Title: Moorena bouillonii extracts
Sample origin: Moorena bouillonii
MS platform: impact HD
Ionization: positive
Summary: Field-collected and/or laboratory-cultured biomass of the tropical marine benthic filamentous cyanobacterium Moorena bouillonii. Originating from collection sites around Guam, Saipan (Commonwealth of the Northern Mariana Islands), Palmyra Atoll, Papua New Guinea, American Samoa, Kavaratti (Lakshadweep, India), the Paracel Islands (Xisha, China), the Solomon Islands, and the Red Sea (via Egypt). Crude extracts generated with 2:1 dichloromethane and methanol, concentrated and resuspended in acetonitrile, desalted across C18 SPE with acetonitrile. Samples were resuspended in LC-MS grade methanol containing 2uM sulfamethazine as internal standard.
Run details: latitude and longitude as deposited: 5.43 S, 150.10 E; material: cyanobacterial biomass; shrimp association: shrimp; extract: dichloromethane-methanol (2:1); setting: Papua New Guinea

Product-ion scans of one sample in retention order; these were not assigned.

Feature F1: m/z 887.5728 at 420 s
m/z 531.2376; rel 10.8 / m/z 559.2321; rel 8.1 / m/z 591.2585; rel 100.0 / m/z 592.2628; rel 40.7 / m/z 593.2651; rel 9.0 / m/z 608.2613; rel 16.1 / m/z 609.2703; rel 45.7 / m/z 610.2734; rel 17.7 / m/z 869.5593; rel 8.9 / m/z 887.5741; rel 20.8

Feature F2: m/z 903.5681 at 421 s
m/z 537.2462; rel 17.5 / m/z 538.2541; rel 37.1 / m/z 539.2564; rel 12.1 / m/z 565.2422; rel 35.6 / m/z 607.2552; rel 19.6 / m/z 618.4716; rel 22.2 / m/z 625.2645; rel 100.0 / m/z 626.2679; rel 38.5 / m/z 885.5573; rel 22.1 / m/z 903.5689; rel 89.7

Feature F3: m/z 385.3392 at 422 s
m/z 81.0375; rel 8.3 / m/z 97.0347; rel 65.0 / m/z 109.0364; rel 100.0 / m/z 123.0539; rel 17.4 / m/z 133.0763; rel 7.3 / m/z 149.1101; rel 7.3 / m/z 159.0956; rel 7.6 / m/z 163.0887; rel 7.1 / m/z 367.3277; rel 9.7 / m/z 385.3389; rel 27.6

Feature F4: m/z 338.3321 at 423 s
m/z 93.0393; rel 13.2 / m/z 95.0545; rel 18.7 / m/z 97.0367; rel 11.3 / m/z 100.0446; rel 10.9 / m/z 107.0558; rel 13.3 / m/z 121.0754; rel 10.1 / m/z 135.0927; rel 15.5 / m/z 256.2491; rel 100.0 / m/z 257.2545; rel 15.6 / m/z 338.3336; rel 29.7

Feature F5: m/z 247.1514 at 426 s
m/z 83.0307; rel 5.4 / m/z 107.0315; rel 8.7 / m/z 124.0605; rel 100.0 / m/z 125.0634; rel 10.7 / m/z 148.0635; rel 20.6 / m/z 165.0937; rel 7.9 / m/z 189.0927; rel 3.5

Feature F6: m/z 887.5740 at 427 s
m/z 531.2377; rel 11.7 / m/z 559.2324; rel 9.4 / m/z 591.2597; rel 100.0 / m/z 592.2629; rel 41.4 / m/z 593.2629; rel 9.0 / m/z 608.2642; rel 14.6 / m/z 609.2699; rel 47.8 / m/z 610.2731; rel 18.1 / m/z 869.5630; rel 8.9 / m/z 887.5739; rel 22.4

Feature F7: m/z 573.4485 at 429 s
m/z 205.1014; rel 1.7 / m/z 293.1505; rel 1.5 / m/z 319.2146; rel 54.0 / m/z 320.2166; rel 11.9 / m/z 321.2300; rel 3.0 / m/z 570.4768; rel 1.2 / m/z 570.5920; rel 4.5 / m/z 571.4320; rel 5.7 / m/z 571.5934; rel 1.3 / m/z 573.4481; rel 100.0

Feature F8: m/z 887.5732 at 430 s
m/z 531.2371; rel 11.9 / m/z 549.2478; rel 9.5 / m/z 559.2325; rel 10.7 / m/z 591.2590; rel 100.0 / m/z 592.2623; rel 40.4 / m/z 593.2662; rel 8.3 / m/z 608.2612; rel 15.1 / m/z 609.2699; rel 47.8 / m/z 610.2729; rel 17.9 / m/z 887.5723; rel 19.9

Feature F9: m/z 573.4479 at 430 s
m/z 293.1504; rel 2.3 / m/z 319.2139; rel 58.9 / m/z 320.2168; rel 15.1 / m/z 321.2240; rel 2.4 / m/z 570.5981; rel 3.1 / m/z 571.4301; rel 1.5 / m/z 571.5961; rel 1.3 / m/z 573.4470; rel 100.0

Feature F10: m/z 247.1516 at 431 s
m/z 107.0322; rel 14.1 / m/z 124.0607; rel 100.0 / m/z 125.0638; rel 7.2 / m/z 148.0636; rel 27.2 / m/z 165.0909; rel 7.6 / m/z 189.0951; rel 3.5

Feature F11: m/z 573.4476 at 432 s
m/z 293.1541; rel 1.3 / m/z 319.2137; rel 62.1 / m/z 320.2170; rel 11.7 / m/z 321.2221; rel 1.8 / m/z 570.5986; rel 1.6 / m/z 573.4474; rel 100.0

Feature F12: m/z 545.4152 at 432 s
m/z 191.0845; rel 100.0 / m/z 192.0882; rel 12.0 / m/z 223.1137; rel 2.7 / m/z 267.1071; rel 3.1 / m/z 319.2128; rel 2.3 / m/z 545.4158; rel 10.4

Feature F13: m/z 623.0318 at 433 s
m/z 331.9428; rel 10.0 / m/z 393.9629; rel 18.8 / m/z 413.9711; rel 10.0 / m/z 415.9652; rel 12.0 / m/z 455.9824; rel 16.4 / m/z 475.9898; rel 16.7 / m/z 477.9856; rel 33.0 / m/z 540.0039; rel 87.7 / m/z 558.0159; rel 27.7 / m/z 623.0319; rel 100.0

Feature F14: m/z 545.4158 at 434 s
m/z 191.0846; rel 100.0 / m/z 192.0890; rel 12.5 / m/z 223.1127; rel 3.5 / m/z 267.1060; rel 3.6 / m/z 545.4146; rel 10.3

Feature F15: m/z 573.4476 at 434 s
m/z 293.1515; rel 2.0 / m/z 319.2134; rel 58.4 / m/z 320.2163; rel 11.9 / m/z 570.6015; rel 1.4 / m/z 573.4474; rel 100.0

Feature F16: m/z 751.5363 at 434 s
m/z 96.9998; rel 1.4 / m/z 311.2479; rel 2.0 / m/z 313.2585; rel 1.7 / m/z 495.2878; rel 13.8 / m/z 496.2866; rel 3.8 / m/z 497.3035; rel 9.5 / m/z 498.3089; rel 2.0 / m/z 748.6794; rel 1.6 / m/z 749.5212; rel 4.4 / m/z 751.5359; rel 100.0

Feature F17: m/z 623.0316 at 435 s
m/z 331.9438; rel 10.7 / m/z 393.9632; rel 20.1 / m/z 413.9715; rel 12.7 / m/z 415.9660; rel 12.4 / m/z 455.9825; rel 19.7 / m/z 475.9902; rel 21.3 / m/z 477.9852; rel 38.0 / m/z 540.0034; rel 92.1 / m/z 558.0150; rel 30.9 / m/z 623.0322; rel 100.0

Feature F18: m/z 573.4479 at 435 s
m/z 293.1521; rel 2.1 / m/z 319.2138; rel 61.7 / m/z 320.2177; rel 14.0 / m/z 321.2196; rel 1.9 / m/z 570.5956; rel 2.0 / m/z 571.4360; rel 1.7 / m/z 571.4677; rel 1.5 / m/z 571.5089; rel 1.6 / m/z 573.4483; rel 100.0

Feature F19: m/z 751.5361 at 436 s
m/z 237.2079; rel 1.4 / m/z 311.2453; rel 1.7 / m/z 313.2629; rel 1.9 / m/z 495.2889; rel 15.8 / m/z 496.2933; rel 4.5 / m/z 497.3060; rel 7.7 / m/z 498.3036; rel 1.6 / m/z 748.6677; rel 1.2 / m/z 749.5232; rel 2.7 / m/z 751.5360; rel 100.0

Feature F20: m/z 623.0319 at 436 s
m/z 331.9428; rel 12.0 / m/z 393.9631; rel 24.7 / m/z 413.9710; rel 13.2 / m/z 415.9664; rel 13.9 / m/z 455.9828; rel 18.8 / m/z 475.9897; rel 18.7 / m/z 477.9853; rel 35.0 / m/z 540.0037; rel 93.4 / m/z 558.0148; rel 29.6 / m/z 623.0322; rel 100.0

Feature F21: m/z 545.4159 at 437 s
m/z 191.0849; rel 100.0 / m/z 192.0881; rel 11.3 / m/z 209.0973; rel 3.6 / m/z 223.1129; rel 3.1 / m/z 267.1072; rel 4.0 / m/z 545.4152; rel 13.5

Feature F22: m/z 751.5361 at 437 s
m/z 237.2041; rel 0.8 / m/z 311.2500; rel 2.2 / m/z 313.2652; rel 1.3 / m/z 473.3071; rel 0.7 / m/z 495.2888; rel 15.4 / m/z 496.2941; rel 3.5 / m/z 497.3040; rel 9.7 / m/z 498.3059; rel 2.0 / m/z 748.6831; rel 0.9 / m/z 751.5364; rel 100.0

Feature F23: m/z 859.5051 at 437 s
m/z 516.2413; rel 2.9 / m/z 531.2352; rel 27.4 / m/z 532.2418; rel 9.4 / m/z 559.2329; rel 15.4 / m/z 560.2344; rel 5.0 / m/z 605.2759; rel 57.6 / m/z 606.2797; rel 27.8 / m/z 607.2782; rel 8.0 / m/z 609.2662; rel 3.8 / m/z 859.5059; rel 100.0

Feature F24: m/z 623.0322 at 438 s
m/z 331.9441; rel 11.8 / m/z 393.9630; rel 22.3 / m/z 413.9706; rel 12.9 / m/z 415.9653; rel 12.3 / m/z 455.9829; rel 19.6 / m/z 475.9907; rel 18.2 / m/z 477.9847; rel 34.9 / m/z 540.0044; rel 93.6 / m/z 558.0154; rel 28.9 / m/z 623.0318; rel 100.0

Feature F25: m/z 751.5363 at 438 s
m/z 311.2458; rel 2.1 / m/z 312.2504; rel 0.7 / m/z 313.2630; rel 1.3 / m/z 473.3066; rel 0.8 / m/z 495.2887; rel 14.0 / m/z 496.2912; rel 4.1 / m/z 497.3046; rel 8.1 / m/z 498.3092; rel 3.2 / m/z 748.6817; rel 0.6 / m/z 751.5356; rel 100.0

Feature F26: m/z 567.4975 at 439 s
m/z 95.0555; rel 8.8 / m/z 109.0716; rel 10.6 / m/z 135.0898; rel 9.3 / m/z 237.2057; rel 15.8 / m/z 257.2343; rel 10.1 / m/z 311.2473; rel 100.0 / m/z 312.2499; rel 19.6 / m/z 313.2623; rel 97.0 / m/z 314.2661; rel 26.1 / m/z 549.4862; rel 25.7

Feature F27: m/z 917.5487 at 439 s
m/z 591.2585; rel 100.0 / m/z 592.2630; rel 42.8 / m/z 607.2568; rel 10.1 / m/z 608.2631; rel 18.1 / m/z 609.2706; rel 55.9 / m/z 610.2753; rel 24.3 / m/z 751.5374; rel 58.0 / m/z 752.5360; rel 25.4 / m/z 899.5363; rel 11.5 / m/z 917.5482; rel 29.8

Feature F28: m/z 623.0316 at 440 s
m/z 331.9428; rel 11.0 / m/z 393.9627; rel 20.6 / m/z 413.9695; rel 13.6 / m/z 415.9667; rel 11.4 / m/z 455.9814; rel 18.5 / m/z 475.9886; rel 22.2 / m/z 477.9857; rel 36.4 / m/z 540.0037; rel 90.4 / m/z 558.0142; rel 29.8 / m/z 623.0314; rel 100.0

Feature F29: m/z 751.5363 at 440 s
m/z 311.2483; rel 2.1 / m/z 313.2628; rel 1.5 / m/z 473.3110; rel 0.9 / m/z 495.2886; rel 15.6 / m/z 496.2934; rel 3.3 / m/z 497.3042; rel 9.3 / m/z 498.3092; rel 2.2 / m/z 748.6923; rel 1.2 / m/z 749.5284; rel 1.5 / m/z 751.5353; rel 100.0

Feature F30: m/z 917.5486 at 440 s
m/z 591.2599; rel 100.0 / m/z 592.2615; rel 41.4 / m/z 607.2507; rel 11.0 / m/z 608.2621; rel 21.4 / m/z 609.2690; rel 63.4 / m/z 610.2736; rel 25.0 / m/z 751.5342; rel 63.0 / m/z 752.5428; rel 23.7 / m/z 899.5366; rel 11.0 / m/z 917.5504; rel 34.7

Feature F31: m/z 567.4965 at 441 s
m/z 95.0567; rel 17.2 / m/z 109.0738; rel 13.0 / m/z 121.0751; rel 17.9 / m/z 123.0903; rel 11.9 / m/z 237.2050; rel 12.9 / m/z 311.2462; rel 99.8 / m/z 312.2493; rel 23.9 / m/z 313.2625; rel 100.0 / m/z 314.2648; rel 30.1 / m/z 549.4870; rel 26.9

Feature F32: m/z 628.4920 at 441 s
m/z 98.0300; rel 3.1 / m/z 116.0431; rel 16.0 / m/z 352.2778; rel 2.4 / m/z 355.0601; rel 2.2 / m/z 374.2581; rel 100.0 / m/z 375.2612; rel 20.9 / m/z 376.2657; rel 3.4 / m/z 628.4918; rel 9.8

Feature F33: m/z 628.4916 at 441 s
m/z 98.0303; rel 4.6 / m/z 116.0432; rel 13.2 / m/z 355.0615; rel 2.4 / m/z 374.2581; rel 100.0 / m/z 375.2622; rel 23.5 / m/z 376.2641; rel 2.4 / m/z 628.4888; rel 7.9

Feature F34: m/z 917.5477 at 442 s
m/z 518.2309; rel 12.0 / m/z 591.2598; rel 100.0 / m/z 592.2620; rel 47.6 / m/z 607.2527; rel 13.5 / m/z 608.2625; rel 19.4 / m/z 609.2704; rel 68.8 / m/z 610.2732; rel 26.3 / m/z 751.5331; rel 58.1 / m/z 752.5422; rel 22.1 / m/z 917.5475; rel 46.4

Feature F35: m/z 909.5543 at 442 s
m/z 537.2232; rel 21.5 / m/z 555.2309; rel 17.7 / m/z 581.2177; rel 15.7 / m/z 587.2632; rel 16.5 / m/z 613.2434; rel 21.6 / m/z 627.2692; rel 18.8 / m/z 631.2542; rel 100.0 / m/z 632.2531; rel 35.0 / m/z 905.5734; rel 14.6 / m/z 909.5544; rel 76.7

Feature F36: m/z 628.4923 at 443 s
m/z 98.0298; rel 4.9 / m/z 116.0429; rel 18.6 / m/z 299.0486; rel 2.4 / m/z 355.0628; rel 3.1 / m/z 374.2581; rel 100.0 / m/z 375.2612; rel 25.7 / m/z 376.2639; rel 2.8 / m/z 625.0379; rel 2.2 / m/z 625.4731; rel 2.1 / m/z 628.4924; rel 10.1

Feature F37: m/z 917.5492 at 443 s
m/z 591.2598; rel 100.0 / m/z 592.2615; rel 43.1 / m/z 607.2546; rel 15.8 / m/z 608.2623; rel 27.0 / m/z 609.2715; rel 89.5 / m/z 610.2714; rel 40.5 / m/z 751.5353; rel 83.8 / m/z 752.5405; rel 33.6 / m/z 885.5173; rel 16.7 / m/z 917.5490; rel 53.8

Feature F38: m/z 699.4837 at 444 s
m/z 299.0485; rel 3.6 / m/z 311.2778; rel 5.6 / m/z 527.4000; rel 4.1 / m/z 613.4445; rel 32.6 / m/z 614.4465; rel 12.7 / m/z 615.4581; rel 3.1 / m/z 696.6561; rel 7.4 / m/z 697.5235; rel 5.0 / m/z 697.6453; rel 5.2 / m/z 699.4836; rel 100.0

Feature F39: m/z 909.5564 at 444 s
m/z 537.2251; rel 28.8 / m/z 555.2330; rel 25.9 / m/z 581.2148; rel 18.0 / m/z 587.2618; rel 15.6 / m/z 613.2405; rel 14.7 / m/z 627.2704; rel 18.6 / m/z 631.2528; rel 100.0 / m/z 632.2568; rel 41.3 / m/z 906.5846; rel 12.2 / m/z 909.5533; rel 79.2

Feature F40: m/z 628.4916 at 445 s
m/z 98.0301; rel 4.5 / m/z 116.0439; rel 15.7 / m/z 299.0508; rel 2.7 / m/z 355.0624; rel 4.2 / m/z 374.2578; rel 100.0 / m/z 375.2620; rel 28.5 / m/z 625.0398; rel 2.1 / m/z 625.4729; rel 2.2 / m/z 626.4758; rel 2.1 / m/z 628.4894; rel 11.0

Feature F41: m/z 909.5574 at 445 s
m/z 224.1485; rel 15.3 / m/z 537.2236; rel 27.1 / m/z 555.2327; rel 28.9 / m/z 581.2177; rel 18.2 / m/z 587.2635; rel 17.1 / m/z 613.2421; rel 19.8 / m/z 631.2530; rel 100.0 / m/z 632.2582; rel 48.4 / m/z 906.5653; rel 12.4 / m/z 909.5555; rel 93.4

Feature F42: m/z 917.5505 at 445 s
m/z 551.2617; rel 37.9 / m/z 591.2588; rel 55.8 / m/z 592.2647; rel 27.3 / m/z 608.2561; rel 28.9 / m/z 609.2725; rel 100.0 / m/z 610.2721; rel 51.2 / m/z 639.2840; rel 27.8 / m/z 751.5380; rel 43.8 / m/z 885.5172; rel 25.0 / m/z 917.5532; rel 65.3

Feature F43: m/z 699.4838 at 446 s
m/z 311.2840; rel 8.7 / m/z 312.2902; rel 4.1 / m/z 527.4017; rel 6.7 / m/z 613.4432; rel 31.4 / m/z 614.4482; rel 14.6 / m/z 615.4488; rel 4.8 / m/z 697.5266; rel 5.2 / m/z 697.5787; rel 8.1 / m/z 697.6444; rel 3.9 / m/z 699.4827; rel 100.0

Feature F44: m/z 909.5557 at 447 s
m/z 210.1308; rel 15.5 / m/z 224.1482; rel 17.3 / m/z 537.2253; rel 28.7 / m/z 555.2358; rel 24.3 / m/z 581.2152; rel 15.9 / m/z 587.2651; rel 16.4 / m/z 613.2448; rel 14.4 / m/z 631.2545; rel 100.0 / m/z 632.2565; rel 46.1 / m/z 909.5556; rel 89.7

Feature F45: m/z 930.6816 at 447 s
m/z 417.2674; rel 39.1 / m/z 531.3405; rel 17.3 / m/z 544.3676; rel 13.9 / m/z 602.3812; rel 21.5 / m/z 603.3838; rel 24.7 / m/z 618.3660; rel 13.3 / m/z 620.3843; rel 12.9 / m/z 635.3752; rel 27.1 / m/z 650.3687; rel 12.6 / m/z 930.6823; rel 100.0

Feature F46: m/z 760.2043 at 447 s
m/z 223.0463; rel 70.7 / m/z 225.0270; rel 23.9 / m/z 284.9982; rel 18.6 / m/z 299.0513; rel 59.7 / m/z 355.0617; rel 100.0 / m/z 356.0615; rel 29.2 / m/z 357.0587; rel 19.6 / m/z 359.0200; rel 27.1 / m/z 371.0937; rel 33.5 / m/z 429.0831; rel 24.7

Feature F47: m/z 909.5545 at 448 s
m/z 224.1479; rel 16.9 / m/z 537.2245; rel 25.4 / m/z 538.2277; rel 10.0 / m/z 555.2352; rel 25.0 / m/z 581.2140; rel 17.7 / m/z 587.2615; rel 14.3 / m/z 613.2419; rel 14.6 / m/z 631.2536; rel 100.0 / m/z 632.2566; rel 43.8 / m/z 909.5555; rel 77.7

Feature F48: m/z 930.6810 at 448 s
m/z 417.2644; rel 34.6 / m/z 531.3394; rel 16.9 / m/z 544.3701; rel 12.9 / m/z 602.3762; rel 20.2 / m/z 603.3828; rel 27.7 / m/z 618.3694; rel 16.8 / m/z 620.3835; rel 13.6 / m/z 635.3751; rel 47.0 / m/z 636.3817; rel 16.2 / m/z 930.6790; rel 100.0

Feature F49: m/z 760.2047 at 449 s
m/z 223.0465; rel 53.7 / m/z 225.0268; rel 22.9 / m/z 284.9967; rel 20.0 / m/z 297.0710; rel 18.1 / m/z 299.0497; rel 59.6 / m/z 355.0610; rel 100.0 / m/z 356.0616; rel 42.5 / m/z 359.0204; rel 20.2 / m/z 371.0934; rel 29.0 / m/z 429.0813; rel 21.2

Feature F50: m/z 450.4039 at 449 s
m/z 134.0725; rel 3.0 / m/z 190.1389; rel 2.2 / m/z 235.1165; rel 1.1 / m/z 249.1265; rel 1.3 / m/z 322.2389; rel 1.2 / m/z 378.3066; rel 12.2 / m/z 379.3118; rel 2.1 / m/z 447.2960; rel 1.2 / m/z 448.3503; rel 1.0 / m/z 450.4047; rel 100.0

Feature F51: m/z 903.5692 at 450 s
m/z 503.2404; rel 15.3 / m/z 537.2454; rel 19.2 / m/z 538.2546; rel 40.8 / m/z 565.2436; rel 34.7 / m/z 607.2526; rel 24.2 / m/z 625.2657; rel 100.0 / m/z 626.2693; rel 42.4 / m/z 885.5602; rel 23.8 / m/z 886.5632; rel 17.1 / m/z 903.5662; rel 85.9

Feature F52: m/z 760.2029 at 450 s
m/z 223.0464; rel 54.6 / m/z 225.0257; rel 20.7 / m/z 281.0375; rel 21.5 / m/z 284.9965; rel 30.4 / m/z 299.0501; rel 66.2 / m/z 355.0602; rel 100.0 / m/z 356.0607; rel 30.9 / m/z 357.0590; rel 27.4 / m/z 359.0191; rel 21.6 / m/z 371.0923; rel 27.2

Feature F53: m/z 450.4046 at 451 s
m/z 134.0713; rel 5.0 / m/z 190.1427; rel 3.2 / m/z 237.0947; rel 2.3 / m/z 322.2506; rel 2.2 / m/z 323.2478; rel 1.5 / m/z 336.2719; rel 1.8 / m/z 366.3222; rel 1.7 / m/z 378.3095; rel 10.8 / m/z 379.3090; rel 4.1 / m/z 450.4040; rel 100.0

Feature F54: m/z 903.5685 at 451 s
m/z 503.2415; rel 13.0 / m/z 537.2422; rel 18.6 / m/z 538.2536; rel 32.5 / m/z 565.2446; rel 34.8 / m/z 607.2574; rel 16.9 / m/z 625.2659; rel 100.0 / m/z 626.2682; rel 42.7 / m/z 885.5544; rel 27.5 / m/z 886.5636; rel 15.8 / m/z 903.5693; rel 88.0

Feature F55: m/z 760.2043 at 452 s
m/z 223.0459; rel 60.8 / m/z 225.0281; rel 21.9 / m/z 281.0390; rel 18.9 / m/z 284.9971; rel 31.9 / m/z 299.0503; rel 79.7 / m/z 355.0607; rel 100.0 / m/z 356.0619; rel 39.1 / m/z 357.0604; rel 26.5 / m/z 359.0189; rel 31.2 / m/z 371.0919; rel 32.5

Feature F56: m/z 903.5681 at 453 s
m/z 537.2452; rel 20.1 / m/z 538.2548; rel 37.1 / m/z 565.2435; rel 33.2 / m/z 566.2479; rel 14.2 / m/z 607.2551; rel 18.6 / m/z 625.2656; rel 100.0 / m/z 626.2687; rel 40.5 / m/z 885.5593; rel 23.0 / m/z 886.5637; rel 15.9 / m/z 903.5686; rel 89.9

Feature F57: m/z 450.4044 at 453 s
m/z 134.0713; rel 5.4 / m/z 181.0632; rel 2.5 / m/z 190.1401; rel 7.0 / m/z 221.0996; rel 5.1 / m/z 249.0974; rel 2.2 / m/z 336.2823; rel 2.3 / m/z 378.3088; rel 14.5 / m/z 379.3128; rel 4.5 / m/z 448.3757; rel 2.3 / m/z 450.4053; rel 100.0

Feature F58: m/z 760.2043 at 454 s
m/z 223.0455; rel 45.6 / m/z 281.0375; rel 22.7 / m/z 299.0506; rel 45.8 / m/z 300.0476; rel 20.4 / m/z 355.0617; rel 100.0 / m/z 356.0609; rel 34.2 / m/z 357.0596; rel 21.8 / m/z 371.0902; rel 39.2 / m/z 757.5724; rel 31.8 / m/z 758.5685; rel 27.1

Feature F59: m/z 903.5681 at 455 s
m/z 537.2472; rel 17.3 / m/z 538.2554; rel 35.9 / m/z 565.2427; rel 32.0 / m/z 607.2557; rel 22.4 / m/z 625.2663; rel 100.0 / m/z 626.2686; rel 42.8 / m/z 631.2522; rel 15.1 / m/z 885.5547; rel 24.3 / m/z 886.5589; rel 16.1 / m/z 903.5684; rel 95.2

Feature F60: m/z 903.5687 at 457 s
m/z 503.2408; rel 14.9 / m/z 537.2451; rel 19.2 / m/z 538.2537; rel 36.5 / m/z 565.2451; rel 26.5 / m/z 607.2539; rel 25.0 / m/z 625.2654; rel 100.0 / m/z 626.2697; rel 39.3 / m/z 885.5566; rel 24.5 / m/z 886.5605; rel 19.4 / m/z 903.5686; rel 88.4

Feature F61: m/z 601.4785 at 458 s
m/z 123.0152; rel 6.0 / m/z 193.0992; rel 5.7 / m/z 319.2149; rel 28.8 / m/z 320.2167; rel 4.3 / m/z 321.1563; rel 9.9 / m/z 347.2450; rel 16.4 / m/z 348.2500; rel 5.9 / m/z 599.4661; rel 25.8 / m/z 599.5298; rel 8.9 / m/z 601.4805; rel 100.0

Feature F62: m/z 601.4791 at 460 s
m/z 123.0179; rel 6.8 / m/z 193.1015; rel 9.9 / m/z 319.2141; rel 33.2 / m/z 347.2491; rel 24.1 / m/z 348.2449; rel 4.4 / m/z 435.3380; rel 4.3 / m/z 598.6248; rel 4.9 / m/z 599.4649; rel 39.2 / m/z 599.5328; rel 9.7 / m/z 601.4791; rel 100.0

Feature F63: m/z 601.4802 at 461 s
m/z 123.0158; rel 6.6 / m/z 195.0801; rel 5.0 / m/z 319.2143; rel 46.1 / m/z 320.2187; rel 8.5 / m/z 347.2466; rel 14.3 / m/z 348.2523; rel 7.1 / m/z 599.3337; rel 4.6 / m/z 599.4666; rel 48.3 / m/z 599.5300; rel 15.7 / m/z 601.4780; rel 100.0

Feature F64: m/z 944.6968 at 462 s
m/z 366.1678; rel 14.0 / m/z 431.2769; rel 15.5 / m/z 459.3149; rel 10.6 / m/z 558.3831; rel 10.4 / m/z 616.3932; rel 21.2 / m/z 617.4017; rel 15.8 / m/z 634.4048; rel 12.8 / m/z 649.3867; rel 10.8 / m/z 942.6813; rel 13.7 / m/z 944.6987; rel 100.0

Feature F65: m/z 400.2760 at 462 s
m/z 362.2528; rel 5.3 / m/z 398.2534; rel 5.1 / m/z 400.2769; rel 100.0

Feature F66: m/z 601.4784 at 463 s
m/z 137.0322; rel 4.3 / m/z 235.1098; rel 5.7 / m/z 319.2135; rel 27.1 / m/z 320.2180; rel 6.2 / m/z 347.2461; rel 21.0 / m/z 598.5096; rel 5.8 / m/z 598.6257; rel 6.2 / m/z 599.4659; rel 35.4 / m/z 599.5358; rel 15.5 / m/z 601.4780; rel 100.0

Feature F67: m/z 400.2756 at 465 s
m/z 399.2885; rel 12.2 / m/z 400.2754; rel 100.0

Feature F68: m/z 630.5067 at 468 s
m/z 98.0310; rel 5.7 / m/z 116.0425; rel 16.0 / m/z 357.0581; rel 4.2 / m/z 374.2592; rel 100.0 / m/z 375.2617; rel 28.2 / m/z 376.2665; rel 3.8 / m/z 627.5335; rel 3.5 / m/z 628.4896; rel 3.0 / m/z 628.5259; rel 4.5 / m/z 630.5081; rel 9.8

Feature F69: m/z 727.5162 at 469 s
m/z 555.4341; rel 4.2 / m/z 641.4780; rel 39.2 / m/z 642.4857; rel 7.9 / m/z 685.4389; rel 41.1 / m/z 686.4392; rel 17.2 / m/z 687.4390; rel 7.3 / m/z 725.5256; rel 5.6 / m/z 727.5158; rel 100.0

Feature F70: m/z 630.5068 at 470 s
m/z 116.0439; rel 19.9 / m/z 225.0233; rel 3.4 / m/z 355.0647; rel 8.0 / m/z 374.2585; rel 100.0 / m/z 375.2611; rel 18.1 / m/z 376.2663; rel 5.3 / m/z 479.2687; rel 3.4 / m/z 627.5032; rel 5.8 / m/z 628.5283; rel 4.9 / m/z 630.5015; rel 14.2

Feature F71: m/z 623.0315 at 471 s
m/z 331.9441; rel 11.7 / m/z 393.9634; rel 22.3 / m/z 413.9702; rel 11.9 / m/z 415.9660; rel 13.4 / m/z 455.9823; rel 17.6 / m/z 475.9899; rel 24.1 / m/z 477.9852; rel 34.1 / m/z 540.0037; rel 86.8 / m/z 558.0148; rel 28.0 / m/z 623.0316; rel 100.0

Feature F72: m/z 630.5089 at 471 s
m/z 116.0427; rel 19.0 / m/z 137.0347; rel 3.1 / m/z 195.0805; rel 3.1 / m/z 299.0526; rel 3.6 / m/z 321.2273; rel 4.3 / m/z 374.2590; rel 100.0 / m/z 375.2602; rel 21.8 / m/z 627.5010; rel 4.4 / m/z 628.5240; rel 3.7 / m/z 630.5094; rel 19.1

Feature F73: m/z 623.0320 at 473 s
m/z 393.9631; rel 19.2 / m/z 413.9716; rel 9.3 / m/z 415.9635; rel 12.1 / m/z 455.9826; rel 15.3 / m/z 475.9891; rel 19.9 / m/z 477.9850; rel 36.6 / m/z 540.0045; rel 88.9 / m/z 541.0086; rel 9.7 / m/z 558.0142; rel 27.6 / m/z 623.0312; rel 100.0

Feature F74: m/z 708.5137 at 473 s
m/z 439.2000; rel 20.1 / m/z 495.2642; rel 95.8 / m/z 496.2676; rel 29.2 / m/z 551.3273; rel 100.0 / m/z 552.3303; rel 46.6 / m/z 607.3914; rel 82.5 / m/z 608.3936; rel 49.0 / m/z 663.4562; rel 70.2 / m/z 664.4579; rel 32.9 / m/z 706.6566; rel 12.1

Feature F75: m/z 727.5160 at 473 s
m/z 237.0621; rel 3.7 / m/z 641.4723; rel 2.6 / m/z 685.4373; rel 100.0 / m/z 686.4415; rel 42.0 / m/z 687.4435; rel 8.5 / m/z 727.5145; rel 15.3

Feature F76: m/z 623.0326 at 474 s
m/z 393.9634; rel 16.6 / m/z 413.9719; rel 11.7 / m/z 415.9682; rel 10.8 / m/z 455.9823; rel 18.8 / m/z 475.9900; rel 20.9 / m/z 477.9852; rel 34.9 / m/z 540.0040; rel 83.5 / m/z 541.0059; rel 9.3 / m/z 558.0142; rel 28.0 / m/z 623.0308; rel 100.0

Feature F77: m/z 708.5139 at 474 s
m/z 439.2015; rel 13.4 / m/z 495.2619; rel 78.7 / m/z 496.2684; rel 25.4 / m/z 551.3276; rel 100.0 / m/z 552.3300; rel 37.6 / m/z 607.3914; rel 81.1 / m/z 608.3966; rel 41.2 / m/z 609.4048; rel 11.2 / m/z 663.4557; rel 59.4 / m/z 664.4596; rel 30.9

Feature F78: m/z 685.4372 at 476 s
m/z 683.5389; rel 0.7 / m/z 685.4372; rel 100.0

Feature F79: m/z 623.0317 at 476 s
m/z 393.9634; rel 21.7 / m/z 413.9690; rel 12.6 / m/z 415.9662; rel 11.9 / m/z 455.9808; rel 18.0 / m/z 475.9904; rel 20.3 / m/z 477.9862; rel 34.5 / m/z 540.0034; rel 93.1 / m/z 541.0056; rel 11.7 / m/z 558.0145; rel 30.7 / m/z 623.0322; rel 100.0

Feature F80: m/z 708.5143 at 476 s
m/z 439.1991; rel 13.4 / m/z 495.2627; rel 81.9 / m/z 496.2659; rel 24.3 / m/z 551.3280; rel 100.0 / m/z 552.3309; rel 37.1 / m/z 607.3907; rel 95.9 / m/z 608.3928; rel 46.5 / m/z 609.3946; rel 10.0 / m/z 663.4544; rel 65.0 / m/z 664.4578; rel 37.5

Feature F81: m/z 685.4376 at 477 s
m/z 685.4366; rel 100.0

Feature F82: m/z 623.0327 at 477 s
m/z 331.9428; rel 13.5 / m/z 393.9631; rel 23.9 / m/z 413.9707; rel 15.1 / m/z 415.9655; rel 12.1 / m/z 455.9830; rel 15.0 / m/z 475.9887; rel 18.2 / m/z 477.9841; rel 31.3 / m/z 540.0037; rel 95.5 / m/z 558.0140; rel 30.2 / m/z 623.0311; rel 100.0

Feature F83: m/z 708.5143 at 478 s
m/z 439.1999; rel 12.6 / m/z 495.2627; rel 81.5 / m/z 496.2681; rel 29.3 / m/z 551.3265; rel 100.0 / m/z 552.3301; rel 35.4 / m/z 607.3903; rel 93.6 / m/z 608.3964; rel 38.2 / m/z 609.3961; rel 11.5 / m/z 663.4542; rel 64.2 / m/z 664.4581; rel 36.6

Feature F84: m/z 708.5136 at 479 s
m/z 439.1981; rel 14.3 / m/z 495.2633; rel 89.0 / m/z 496.2658; rel 27.1 / m/z 551.3274; rel 100.0 / m/z 552.3309; rel 34.4 / m/z 607.3895; rel 87.9 / m/z 608.3959; rel 35.9 / m/z 609.3967; rel 8.4 / m/z 663.4547; rel 69.0 / m/z 664.4554; rel 33.0

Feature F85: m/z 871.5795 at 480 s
m/z 533.2510; rel 28.7 / m/z 534.2565; rel 12.9 / m/z 559.2695; rel 30.0 / m/z 560.2620; rel 7.1 / m/z 592.2672; rel 24.9 / m/z 593.2762; rel 63.3 / m/z 594.2767; rel 25.4 / m/z 619.2903; rel 39.5 / m/z 620.2937; rel 17.1 / m/z 871.5774; rel 100.0

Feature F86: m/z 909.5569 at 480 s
m/z 537.2260; rel 8.3 / m/z 555.2310; rel 5.2 / m/z 581.2146; rel 10.1 / m/z 582.2147; rel 5.6 / m/z 587.2593; rel 6.0 / m/z 613.2452; rel 7.4 / m/z 631.2534; rel 100.0 / m/z 632.2571; rel 42.3 / m/z 633.2594; rel 7.5 / m/z 909.5573; rel 73.2

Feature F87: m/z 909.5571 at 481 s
m/z 537.2224; rel 9.1 / m/z 555.2346; rel 5.7 / m/z 581.2161; rel 14.5 / m/z 582.2147; rel 4.5 / m/z 587.2660; rel 4.2 / m/z 613.2475; rel 5.8 / m/z 631.2539; rel 100.0 / m/z 632.2566; rel 33.9 / m/z 633.2561; rel 7.5 / m/z 909.5580; rel 67.4

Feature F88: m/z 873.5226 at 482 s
m/z 533.2552; rel 23.0 / m/z 534.2579; rel 13.1 / m/z 559.2722; rel 35.4 / m/z 592.2666; rel 32.5 / m/z 593.2750; rel 71.2 / m/z 594.2764; rel 26.1 / m/z 619.2926; rel 42.7 / m/z 620.2964; rel 20.8 / m/z 871.5784; rel 100.0 / m/z 873.5204; rel 76.7

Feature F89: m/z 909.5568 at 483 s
m/z 537.2200; rel 8.9 / m/z 555.2390; rel 6.4 / m/z 581.2166; rel 19.5 / m/z 582.2220; rel 5.5 / m/z 587.2614; rel 11.1 / m/z 613.2402; rel 9.1 / m/z 631.2544; rel 100.0 / m/z 632.2565; rel 46.5 / m/z 633.2546; rel 11.1 / m/z 909.5536; rel 66.4

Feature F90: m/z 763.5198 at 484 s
m/z 101.0416; rel 100.0 / m/z 102.0436; rel 9.1 / m/z 237.0621; rel 6.0 / m/z 589.4775; rel 23.1 / m/z 590.4858; rel 11.1 / m/z 591.4825; rel 8.0 / m/z 760.6932; rel 13.5 / m/z 761.6210; rel 7.2 / m/z 761.7077; rel 7.2

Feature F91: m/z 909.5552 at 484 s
m/z 537.2189; rel 5.5 / m/z 555.2297; rel 4.8 / m/z 572.2483; rel 3.7 / m/z 581.2205; rel 9.8 / m/z 582.2206; rel 6.1 / m/z 613.2349; rel 5.0 / m/z 631.2544; rel 100.0 / m/z 632.2546; rel 33.9 / m/z 633.2588; rel 12.0 / m/z 909.5555; rel 65.9

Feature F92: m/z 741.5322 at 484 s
m/z 223.0740; rel 2.9 / m/z 420.2134; rel 5.7 / m/z 456.1836; rel 2.6 / m/z 458.1866; rel 2.6 / m/z 570.4553; rel 2.3 / m/z 655.4931; rel 15.1 / m/z 656.4950; rel 6.0 / m/z 739.3493; rel 2.4 / m/z 739.4753; rel 2.3 / m/z 741.5297; rel 100.0

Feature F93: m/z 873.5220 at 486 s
m/z 533.2516; rel 32.6 / m/z 559.2698; rel 40.0 / m/z 560.2752; rel 18.7 / m/z 592.2688; rel 28.6 / m/z 593.2758; rel 79.0 / m/z 594.2791; rel 32.8 / m/z 619.2927; rel 76.7 / m/z 620.2944; rel 25.3 / m/z 871.5792; rel 100.0 / m/z 873.5225; rel 98.6

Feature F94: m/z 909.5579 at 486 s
m/z 555.2359; rel 6.4 / m/z 571.2306; rel 7.4 / m/z 581.2154; rel 12.3 / m/z 582.2238; rel 6.7 / m/z 587.2642; rel 4.9 / m/z 588.2622; rel 6.3 / m/z 631.2529; rel 100.0 / m/z 632.2598; rel 30.9 / m/z 633.2574; rel 12.2 / m/z 909.5556; rel 73.5

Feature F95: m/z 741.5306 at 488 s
m/z 420.2086; rel 2.8 / m/z 421.2055; rel 2.3 / m/z 456.1870; rel 2.2 / m/z 569.4476; rel 3.1 / m/z 655.4913; rel 18.6 / m/z 656.4925; rel 10.1 / m/z 739.3536; rel 1.8 / m/z 739.5965; rel 1.4 / m/z 739.6361; rel 1.8 / m/z 741.5310; rel 100.0

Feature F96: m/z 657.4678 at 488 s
m/z 105.0408; rel 4.7 / m/z 376.2016; rel 8.4 / m/z 589.4827; rel 100.0 / m/z 590.4838; rel 42.3 / m/z 591.4866; rel 7.1 / m/z 654.5176; rel 14.4 / m/z 654.6217; rel 8.0 / m/z 655.5181; rel 14.3 / m/z 655.5653; rel 6.8 / m/z 655.6494; rel 5.2

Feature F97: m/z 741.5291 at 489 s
m/z 420.2048; rel 2.3 / m/z 456.1826; rel 1.3 / m/z 569.4504; rel 1.2 / m/z 589.4841; rel 1.1 / m/z 655.4928; rel 22.9 / m/z 656.4935; rel 7.2 / m/z 657.4973; rel 3.3 / m/z 739.6122; rel 1.2 / m/z 739.6740; rel 1.1 / m/z 741.5316; rel 100.0

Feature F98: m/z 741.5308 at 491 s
m/z 420.2069; rel 2.8 / m/z 456.1826; rel 2.1 / m/z 569.4548; rel 1.6 / m/z 655.4921; rel 24.6 / m/z 656.4963; rel 9.5 / m/z 657.5015; rel 2.4 / m/z 738.6654; rel 0.9 / m/z 739.3624; rel 0.9 / m/z 739.6171; rel 2.0 / m/z 741.5302; rel 100.0

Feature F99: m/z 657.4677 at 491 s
m/z 197.0641; rel 5.3 / m/z 305.1412; rel 4.1 / m/z 375.1987; rel 7.9 / m/z 589.4796; rel 100.0 / m/z 590.4824; rel 38.2 / m/z 654.5164; rel 5.5 / m/z 654.5983; rel 7.2 / m/z 654.6517; rel 5.7 / m/z 655.5281; rel 19.3 / m/z 655.6003; rel 7.1

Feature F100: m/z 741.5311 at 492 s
m/z 251.1078; rel 2.0 / m/z 420.2064; rel 3.3 / m/z 456.1813; rel 2.2 / m/z 569.4561; rel 3.2 / m/z 653.2438; rel 1.9 / m/z 655.4897; rel 19.0 / m/z 656.4987; rel 9.6 / m/z 657.4999; rel 3.7 / m/z 739.6569; rel 3.5 / m/z 741.5302; rel 100.0
